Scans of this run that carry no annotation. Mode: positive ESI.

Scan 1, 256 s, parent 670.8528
136.0751 282
155.0846 105
173.1281 673
201.1245 999
202.1285 146
217.1319 287
245.1277 174
270.1196 297
300.1936 517
301.1977 112
337.2221 137
537.2736 118
634.3307 535
635.3350 247

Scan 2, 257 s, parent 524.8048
70.0665 153
130.0863 156
198.1252 145
225.1593 390
226.1177 307
229.1543 999
253.1536 181
312.1633 116
326.2076 691
327.2101 218
340.1625 635
341.1656 121
425.2483 128
453.2455 163

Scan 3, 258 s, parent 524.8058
70.0681 96
225.1601 358
226.1183 517
229.1545 999
230.1593 94
243.1700 144
253.1534 173
312.1686 138
326.2088 648
327.2124 150
340.1618 653
341.1625 140
425.2524 111
453.2469 262

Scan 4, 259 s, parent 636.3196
70.0658 39
120.0807 32
217.1309 59
227.1033 28
242.1532 20
245.1134 999
246.1149 117
247.1163 24
263.1402 28
300.1875 26
315.1429 28
347.1922 24
489.2383 27
613.3041 31

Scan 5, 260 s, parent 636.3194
70.0665 77
112.0905 31
188.0699 63
217.1342 77
234.1311 37
242.1507 36
245.1139 999
246.1151 167
263.1418 38
315.1465 44
316.1351 32
412.2428 39
633.3351 37
633.8473 34

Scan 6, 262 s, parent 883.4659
136.0767 90
147.0780 82
173.1281 143
201.1231 490
217.1335 77
244.1292 999
245.1310 158
300.1927 542
341.1822 112
463.2534 103
652.3455 128
734.3758 107
816.4368 87
883.4637 192

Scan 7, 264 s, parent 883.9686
147.0738 87
173.1294 141
201.1227 467
217.1315 103
244.1292 999
245.1274 130
261.1212 74
300.1920 539
301.1973 133
341.1828 302
463.2600 125
652.3451 127
652.8425 75
883.9704 154

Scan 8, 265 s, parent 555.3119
86.0977 258
120.0814 808
121.0816 50
165.0538 50
182.0809 200
199.1807 160
233.1648 999
234.1678 212
245.1146 258
261.1588 626
262.1624 119
295.1647 321
296.1704 135
374.2430 74

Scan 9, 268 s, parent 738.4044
213.1266 203
217.1333 244
226.1548 280
231.1706 470
233.0967 251
245.1303 187
263.1388 999
395.2054 203
443.7353 198
500.2755 300
500.7788 186
515.2772 312
615.3537 298
630.3586 356

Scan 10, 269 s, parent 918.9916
130.0852 118
225.1615 274
243.1707 378
244.1287 999
245.1288 197
253.1549 403
271.1631 698
272.1696 117
352.2256 466
370.2321 801
371.2400 115
515.2884 213
533.2966 138
734.3793 134

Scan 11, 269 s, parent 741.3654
217.1346 241
226.1557 215
231.1695 486
263.1385 999
395.2061 278
410.2133 259
443.7332 208
458.7388 179
500.2728 271
500.7782 247
515.2817 304
615.3579 280
630.3600 284
630.8611 232

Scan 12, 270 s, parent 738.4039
217.1341 227
226.1538 195
231.1702 486
263.1388 999
396.2156 179
410.2126 338
443.7297 238
458.7400 204
500.2741 231
500.7718 220
515.2826 262
615.3549 289
615.8604 234
630.3561 253

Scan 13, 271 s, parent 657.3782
86.0978 450
183.1493 410
211.1444 312
231.1708 999
395.2068 685
396.2139 290
410.2125 456
419.2177 548
443.7330 368
458.7393 394
467.7430 436
500.2736 484
515.2780 401
524.2863 369

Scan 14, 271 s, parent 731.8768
183.1501 98
213.0866 95
230.1134 999
231.1176 136
252.1363 56
309.1445 65
327.1565 60
337.2231 218
365.2191 149
378.2007 69
399.2029 65
408.2115 113
594.3249 87
609.3425 98

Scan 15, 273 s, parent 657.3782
86.0977 418
183.1498 626
231.1710 999
395.2070 699
405.2240 378
410.2100 470
419.2195 937
419.7182 396
458.7386 488
467.7448 387
500.2752 413
515.2814 478
524.2851 457
630.3630 437

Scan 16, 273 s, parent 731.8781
155.0811 131
183.1479 68
213.0871 78
217.1356 68
230.1139 999
231.1164 92
252.1320 89
337.2245 219
365.2199 173
408.2052 116
426.2281 68
571.2761 70
594.3284 74
609.3391 144

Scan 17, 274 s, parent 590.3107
70.0666 218
155.0828 119
245.1136 599
295.1379 84
329.1631 75
392.1946 92
410.2037 98
486.2097 128
504.2156 75
537.8066 295
538.3109 156
587.3447 999
587.8431 566
588.3480 265

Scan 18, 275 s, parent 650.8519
70.0671 67
155.0818 103
173.1299 211
183.1504 112
201.1240 360
213.0881 113
230.1145 999
231.1184 102
252.1346 74
300.1931 243
337.2247 292
338.2283 69
365.2198 225
594.3281 114

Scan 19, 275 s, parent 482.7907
70.0676 127
229.1555 999
230.1422 234
234.1250 411
251.1525 160
301.1669 143
329.1633 123
331.1753 209
349.1886 179
359.1693 227
376.1985 122
377.1865 189
442.2461 115
472.2608 166

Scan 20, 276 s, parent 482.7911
194.1204 130
229.1557 999
230.1423 338
234.1251 563
251.1515 168
301.1658 158
329.1610 207
331.1766 188
349.1874 445
359.1747 234
376.1989 135
377.1850 263
442.2486 135
472.2583 204

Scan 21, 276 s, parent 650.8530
155.0840 139
173.1292 257
183.1500 105
201.1219 412
229.1551 332
230.1137 999
231.1185 123
300.1922 293
337.2245 284
365.2191 177
366.2211 92
594.3262 118
609.3449 109
622.0283 120

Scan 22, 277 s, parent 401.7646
110.0724 291
166.0621 363
178.1345 156
183.1505 73
223.1573 312
229.1541 401
233.1400 105
234.1245 303
251.1514 999
252.1548 162
261.1364 167
279.1465 137
364.2356 536
376.1979 232

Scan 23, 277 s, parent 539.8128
70.0679 75
86.0971 75
110.0714 147
229.1554 999
230.1568 216
251.1508 99
306.1466 83
308.1621 127
326.1726 85
336.1554 153
354.1661 104
365.1957 82
443.2060 80
473.2093 100

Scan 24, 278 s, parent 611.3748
86.0977 333
183.1507 369
211.1451 289
231.1707 543
269.1609 340
317.6893 343
377.2267 587
391.2234 999
391.7242 470
439.7500 706
440.2531 460
496.2923 524
496.7974 304
537.3190 319

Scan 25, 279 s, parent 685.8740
183.1513 89
213.0882 89
225.1609 127
230.1141 999
231.1160 106
243.1716 83
253.1562 211
271.1685 135
337.2270 172
352.2260 182
365.2196 164
370.2366 155
399.2047 77
609.3453 112

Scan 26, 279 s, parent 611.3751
70.0674 283
86.0982 391
183.1510 284
231.1719 551
269.1635 364
317.6892 360
377.2277 650
391.2241 999
391.7250 468
439.7529 481
440.2526 282
496.2950 405
496.7958 257
537.3187 249

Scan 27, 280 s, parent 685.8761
183.1505 91
213.0891 95
225.1602 116
230.1148 999
231.1181 87
243.1717 139
253.1560 162
271.1678 195
337.2241 217
352.2259 176
365.2208 110
370.2372 211
399.2039 83
609.3423 123

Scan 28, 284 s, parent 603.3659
86.0985 147
130.0512 522
147.0781 999
183.1510 255
211.1461 316
230.1418 149
234.1260 346
260.1631 458
359.1755 259
377.1877 219
442.2506 217
470.3013 150
472.2634 275
490.2724 170

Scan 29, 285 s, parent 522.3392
86.0978 144
130.0509 519
147.0783 589
166.0629 176
183.1510 248
211.1459 337
223.1580 191
234.1255 192
251.1521 999
252.1560 151
260.1620 182
364.2373 713
365.2408 188
376.2027 274

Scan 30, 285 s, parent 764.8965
86.0990 427
120.0828 999
182.0824 287
199.1830 263
295.1685 878
425.2023 216
434.2049 256
443.2142 400
460.7233 268
469.7297 246
478.7324 469
487.7415 442
488.2418 233
736.4440 206

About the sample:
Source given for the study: food metagenome
Acquired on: maXis
Study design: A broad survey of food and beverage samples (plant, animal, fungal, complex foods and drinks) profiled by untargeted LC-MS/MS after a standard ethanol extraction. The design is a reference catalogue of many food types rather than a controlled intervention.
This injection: material: beverage; extract: ethanol-water (9:1); method: C18 reverse phase UHPLC, ESI positive, Bruker maXis impact HD; food category: beverage_nonalcoholic; setting: liquid
Title: GFOP - Food - Beverage - Data set 1
MassIVE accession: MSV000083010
